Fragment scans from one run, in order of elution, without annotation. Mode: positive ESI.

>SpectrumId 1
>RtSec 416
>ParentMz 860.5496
804.487 | 25
805.489 | 12
858.533 | 67
860.550 | 999
END

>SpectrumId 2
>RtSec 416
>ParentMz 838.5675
338.138 | 211
356.148 | 324
374.160 | 203
384.144 | 470
402.154 | 999
420.165 | 291
448.161 | 458
458.217 | 405
504.222 | 243
514.281 | 291
END

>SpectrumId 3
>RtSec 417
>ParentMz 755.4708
123.041 | 43
137.055 | 26
181.083 | 21
184.073 | 152
255.121 | 24
375.146 | 25
397.181 | 23
699.408 | 44
753.452 | 28
755.471 | 999
END

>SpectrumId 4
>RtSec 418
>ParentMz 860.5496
802.470 | 10
804.487 | 31
805.493 | 12
858.534 | 260
860.550 | 999
END

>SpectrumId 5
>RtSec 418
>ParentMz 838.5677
338.140 | 280
356.150 | 358
384.144 | 580
402.156 | 999
420.165 | 294
440.206 | 219
448.161 | 458
458.218 | 478
504.225 | 202
514.281 | 391
END

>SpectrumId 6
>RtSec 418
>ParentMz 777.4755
123.041 | 26
137.057 | 23
223.096 | 22
255.124 | 19
385.183 | 20
721.415 | 58
723.424 | 41
774.511 | 49
775.520 | 34
777.477 | 999
END

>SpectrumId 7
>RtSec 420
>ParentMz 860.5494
123.040 | 25
415.175 | 104
471.237 | 97
472.241 | 34
527.300 | 102
528.305 | 46
563.227 | 27
804.482 | 29
858.534 | 185
860.549 | 999
END

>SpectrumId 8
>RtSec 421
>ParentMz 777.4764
197.078 | 13
257.081 | 13
279.157 | 14
405.225 | 13
721.415 | 59
722.418 | 22
723.429 | 32
774.515 | 24
775.514 | 18
777.477 | 999
END

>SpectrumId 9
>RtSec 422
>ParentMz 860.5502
123.043 | 74
137.056 | 66
181.085 | 50
195.099 | 46
209.077 | 55
253.105 | 45
269.135 | 53
443.221 | 43
858.539 | 171
860.549 | 999
END

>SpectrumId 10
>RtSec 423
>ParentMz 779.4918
123.042 | 25
184.072 | 30
209.077 | 14
252.160 | 11
255.122 | 12
295.114 | 12
723.427 | 43
724.433 | 17
777.475 | 91
779.492 | 999
END

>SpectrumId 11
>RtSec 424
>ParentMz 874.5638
816.488 | 31
818.500 | 31
872.550 | 736
874.565 | 999
END

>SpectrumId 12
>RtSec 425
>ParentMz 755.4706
123.043 | 26
137.056 | 15
184.073 | 105
209.076 | 20
257.081 | 27
331.154 | 18
405.225 | 19
699.411 | 43
753.452 | 20
755.470 | 999
END

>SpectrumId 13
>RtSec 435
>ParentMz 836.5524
123.040 | 78
137.058 | 76
197.078 | 90
255.120 | 76
484.271 | 102
632.339 | 85
688.404 | 431
689.409 | 148
734.480 | 79
836.552 | 999
END

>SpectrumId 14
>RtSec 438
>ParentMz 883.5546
122.095 | 21
123.040 | 51
137.057 | 23
195.100 | 26
237.110 | 20
255.121 | 20
828.497 | 26
881.536 | 88
881.628 | 40
883.554 | 999
END

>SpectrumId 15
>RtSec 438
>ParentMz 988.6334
123.042 | 19
932.570 | 19
933.571 | 14
986.617 | 454
988.634 | 999
END

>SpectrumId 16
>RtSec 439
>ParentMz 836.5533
123.040 | 256
137.057 | 152
181.083 | 150
197.079 | 209
209.079 | 177
223.096 | 132
255.120 | 203
459.219 | 136
688.404 | 267
836.554 | 999
END

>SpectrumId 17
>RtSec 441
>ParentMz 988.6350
123.042 | 29
137.055 | 18
181.083 | 24
209.078 | 17
223.097 | 16
253.103 | 19
279.116 | 18
932.569 | 21
986.620 | 91
988.634 | 999
END

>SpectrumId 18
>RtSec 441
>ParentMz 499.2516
122.095 | 435
123.041 | 999
137.058 | 538
179.104 | 443
181.084 | 739
195.101 | 384
197.078 | 411
209.079 | 441
237.110 | 532
255.122 | 555
END

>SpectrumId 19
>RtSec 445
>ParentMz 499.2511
122.095 | 562
123.041 | 856
137.057 | 723
179.104 | 575
181.084 | 999
195.099 | 829
197.077 | 524
209.079 | 806
237.112 | 690
255.120 | 672
END

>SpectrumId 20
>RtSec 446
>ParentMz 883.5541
122.095 | 12
123.042 | 14
137.055 | 15
181.082 | 11
209.077 | 15
223.091 | 11
267.122 | 14
827.497 | 24
881.540 | 20
883.554 | 999
END

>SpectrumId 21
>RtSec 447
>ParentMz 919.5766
123.041 | 7
863.515 | 20
864.516 | 12
919.576 | 999
END

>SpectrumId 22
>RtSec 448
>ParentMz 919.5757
863.512 | 21
864.513 | 11
919.576 | 999
END

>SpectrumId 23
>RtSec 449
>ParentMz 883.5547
137.058 | 49
209.116 | 23
235.130 | 24
237.108 | 32
251.128 | 28
329.157 | 24
425.221 | 31
827.494 | 37
881.535 | 36
883.554 | 999
END

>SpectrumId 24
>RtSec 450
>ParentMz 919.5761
123.042 | 6
255.119 | 8
279.157 | 7
863.514 | 29
864.515 | 11
916.611 | 9
919.577 | 999
END

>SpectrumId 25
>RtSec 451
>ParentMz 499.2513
122.096 | 440
123.041 | 999
137.057 | 536
181.083 | 586
193.083 | 333
197.076 | 417
237.109 | 535
251.124 | 337
255.120 | 436
295.152 | 467
END

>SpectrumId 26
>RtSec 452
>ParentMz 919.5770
223.093 | 10
255.119 | 7
267.121 | 8
279.154 | 7
311.149 | 7
459.226 | 7
863.515 | 26
916.616 | 13
917.618 | 9
919.576 | 999
END

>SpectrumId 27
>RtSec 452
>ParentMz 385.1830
121.062 | 407
123.041 | 615
123.081 | 210
137.056 | 304
164.080 | 274
179.069 | 186
183.063 | 394
195.100 | 246
237.109 | 179
255.121 | 999
END

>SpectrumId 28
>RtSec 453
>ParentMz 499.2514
122.096 | 373
123.042 | 999
137.058 | 473
181.083 | 615
183.062 | 349
197.077 | 339
223.094 | 358
237.110 | 491
255.121 | 600
295.150 | 337
END

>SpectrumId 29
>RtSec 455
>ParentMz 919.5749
123.041 | 124
181.083 | 85
209.077 | 88
253.104 | 58
383.168 | 66
527.248 | 59
916.622 | 93
917.466 | 56
917.622 | 69
919.577 | 999
END

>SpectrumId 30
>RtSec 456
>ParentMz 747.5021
123.040 | 98
137.055 | 62
223.094 | 52
237.111 | 57
255.121 | 72
329.158 | 48
385.185 | 52
443.223 | 57
745.486 | 119
747.502 | 999
END

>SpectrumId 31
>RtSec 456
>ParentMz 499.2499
123.040 | 999
179.104 | 339
181.083 | 695
193.082 | 353
195.101 | 473
197.079 | 404
237.108 | 623
251.124 | 380
255.121 | 638
267.121 | 439
END

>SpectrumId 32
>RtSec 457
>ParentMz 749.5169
123.041 | 32
137.057 | 41
183.064 | 26
209.076 | 31
255.118 | 28
267.119 | 28
385.183 | 42
387.200 | 32
747.501 | 267
749.517 | 999
END

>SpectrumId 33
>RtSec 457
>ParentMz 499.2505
122.095 | 293
123.041 | 999
137.056 | 424
181.083 | 575
183.063 | 306
195.098 | 314
235.130 | 330
237.111 | 348
251.126 | 306
255.120 | 626
END

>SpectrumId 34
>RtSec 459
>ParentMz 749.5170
123.040 | 40
137.055 | 34
237.109 | 34
251.091 | 45
255.120 | 51
329.158 | 36
385.182 | 32
387.199 | 34
747.502 | 260
749.518 | 999
END

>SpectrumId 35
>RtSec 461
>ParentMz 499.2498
122.096 | 398
123.041 | 999
137.056 | 424
179.069 | 362
181.083 | 457
193.083 | 405
195.100 | 797
237.110 | 645
255.119 | 679
295.154 | 442
END

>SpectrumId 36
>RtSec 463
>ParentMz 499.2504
122.095 | 393
123.041 | 999
137.056 | 458
163.073 | 351
179.104 | 440
181.081 | 565
195.098 | 347
237.109 | 592
255.121 | 438
497.268 | 348
END

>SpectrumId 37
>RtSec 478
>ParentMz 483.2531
122.095 | 999
123.041 | 879
137.056 | 483
177.088 | 386
181.082 | 484
209.077 | 519
223.093 | 335
235.129 | 295
237.108 | 532
295.150 | 540
END

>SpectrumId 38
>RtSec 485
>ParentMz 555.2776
122.096 | 825
123.040 | 999
137.057 | 387
179.067 | 369
181.084 | 628
193.082 | 355
195.098 | 365
237.109 | 535
251.125 | 559
311.148 | 340
END

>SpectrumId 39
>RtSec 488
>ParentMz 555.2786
122.097 | 406
123.042 | 999
181.084 | 563
195.100 | 515
197.078 | 314
209.077 | 327
221.115 | 295
237.110 | 536
295.150 | 360
313.163 | 352
END

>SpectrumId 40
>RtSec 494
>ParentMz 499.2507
122.095 | 491
123.041 | 958
137.057 | 470
181.083 | 999
183.061 | 396
195.099 | 616
237.109 | 699
253.106 | 442
253.140 | 379
255.121 | 600
END

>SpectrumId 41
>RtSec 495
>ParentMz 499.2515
123.041 | 999
181.083 | 691
197.079 | 398
209.077 | 345
223.092 | 442
237.112 | 615
251.124 | 389
255.120 | 501
295.152 | 488
325.163 | 337
END

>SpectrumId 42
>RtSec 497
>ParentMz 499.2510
121.062 | 287
123.042 | 999
137.056 | 470
181.084 | 528
195.099 | 364
197.078 | 351
223.092 | 314
237.111 | 486
255.120 | 492
497.271 | 293
END

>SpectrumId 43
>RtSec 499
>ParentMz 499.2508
123.041 | 999
179.065 | 324
179.102 | 333
181.082 | 653
195.099 | 305
209.078 | 352
237.110 | 665
251.124 | 400
255.119 | 415
499.256 | 328
END

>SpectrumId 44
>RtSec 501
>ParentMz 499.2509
123.040 | 999
137.055 | 619
181.084 | 628
195.098 | 445
209.078 | 527
223.095 | 465
237.107 | 549
251.125 | 443
255.120 | 621
309.167 | 440
END

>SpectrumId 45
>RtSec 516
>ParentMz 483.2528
122.094 | 999
123.041 | 468
137.056 | 500
163.072 | 262
177.087 | 251
181.083 | 485
195.097 | 296
209.077 | 473
237.109 | 367
295.151 | 263
END

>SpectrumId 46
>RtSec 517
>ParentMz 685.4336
685.434 | 999
END

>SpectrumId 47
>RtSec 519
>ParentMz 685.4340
685.434 | 999
END

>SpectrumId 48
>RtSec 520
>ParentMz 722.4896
495.264 | 152
496.268 | 54
551.327 | 164
552.331 | 66
607.390 | 141
608.392 | 55
663.452 | 81
664.455 | 35
685.434 | 999
686.438 | 219
END

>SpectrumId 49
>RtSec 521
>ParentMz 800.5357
123.041 | 183
136.110 | 237
137.057 | 110
138.090 | 999
181.082 | 86
193.082 | 77
209.077 | 122
237.108 | 92
255.122 | 127
385.183 | 78
END

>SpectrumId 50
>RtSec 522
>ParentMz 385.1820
121.062 | 287
123.040 | 764
137.053 | 146
181.081 | 246
183.061 | 443
195.099 | 194
197.076 | 175
253.103 | 146
255.119 | 999
385.181 | 138
END

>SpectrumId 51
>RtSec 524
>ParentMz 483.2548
122.095 | 999
123.042 | 678
137.057 | 389
181.081 | 433
195.098 | 589
223.094 | 610
235.130 | 418
237.108 | 517
295.152 | 391
483.258 | 574
END

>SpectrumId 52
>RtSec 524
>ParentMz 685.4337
123.040 | 183
137.055 | 145
181.081 | 125
223.093 | 170
255.120 | 133
295.150 | 120
329.157 | 175
341.154 | 130
385.183 | 119
685.437 | 999
END

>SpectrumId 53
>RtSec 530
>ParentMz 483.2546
122.095 | 858
123.041 | 999
181.083 | 699
193.082 | 608
209.077 | 700
223.094 | 547
237.110 | 758
295.151 | 646
351.174 | 552
481.241 | 541
END

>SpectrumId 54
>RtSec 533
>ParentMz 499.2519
123.041 | 999
137.056 | 507
177.091 | 270
181.082 | 729
195.099 | 351
197.080 | 345
209.080 | 271
223.095 | 334
235.130 | 276
255.120 | 421
END

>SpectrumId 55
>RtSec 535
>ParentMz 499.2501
123.041 | 855
137.057 | 383
179.067 | 382
181.082 | 999
195.099 | 601
197.078 | 548
209.078 | 422
237.108 | 460
253.105 | 452
255.119 | 896
END

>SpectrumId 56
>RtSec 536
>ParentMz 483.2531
122.097 | 740
123.040 | 999
181.083 | 892
195.099 | 480
197.078 | 486
235.130 | 661
237.108 | 626
295.149 | 693
481.244 | 458
483.256 | 583
END

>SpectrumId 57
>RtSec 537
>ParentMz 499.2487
123.041 | 999
137.055 | 474
179.066 | 310
181.082 | 522
195.099 | 516
209.079 | 313
223.095 | 397
237.109 | 602
251.123 | 352
255.118 | 684
END

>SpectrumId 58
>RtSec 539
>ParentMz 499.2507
123.041 | 999
179.068 | 293
181.083 | 802
195.097 | 376
197.079 | 310
209.078 | 461
221.114 | 343
237.110 | 658
255.121 | 517
295.151 | 401
END

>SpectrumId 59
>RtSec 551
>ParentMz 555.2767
123.041 | 999
137.055 | 392
181.084 | 998
193.083 | 389
195.098 | 634
197.077 | 420
209.079 | 558
223.094 | 395
237.111 | 443
313.162 | 545
END

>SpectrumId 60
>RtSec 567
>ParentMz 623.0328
331.952 | 111
393.970 | 142
413.977 | 106
415.969 | 126
455.988 | 141
475.996 | 106
477.988 | 279
540.005 | 855
558.014 | 293
623.032 | 999
END

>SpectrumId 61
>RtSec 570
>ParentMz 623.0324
393.970 | 147
415.971 | 119
455.989 | 138
457.982 | 92
475.996 | 132
477.989 | 283
540.006 | 793
541.005 | 95
558.016 | 282
623.032 | 999
END

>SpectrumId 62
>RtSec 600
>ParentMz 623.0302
331.953 | 123
393.971 | 185
413.974 | 157
455.985 | 156
475.991 | 189
477.986 | 326
540.003 | 956
541.008 | 124
558.016 | 317
623.029 | 999
END

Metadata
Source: Chrysosporium merdarium
Acquired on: impact HD
Preparation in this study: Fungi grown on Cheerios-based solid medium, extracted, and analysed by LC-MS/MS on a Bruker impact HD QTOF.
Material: fungal culture extract
Medium: Cheerios-based medium
Dataset: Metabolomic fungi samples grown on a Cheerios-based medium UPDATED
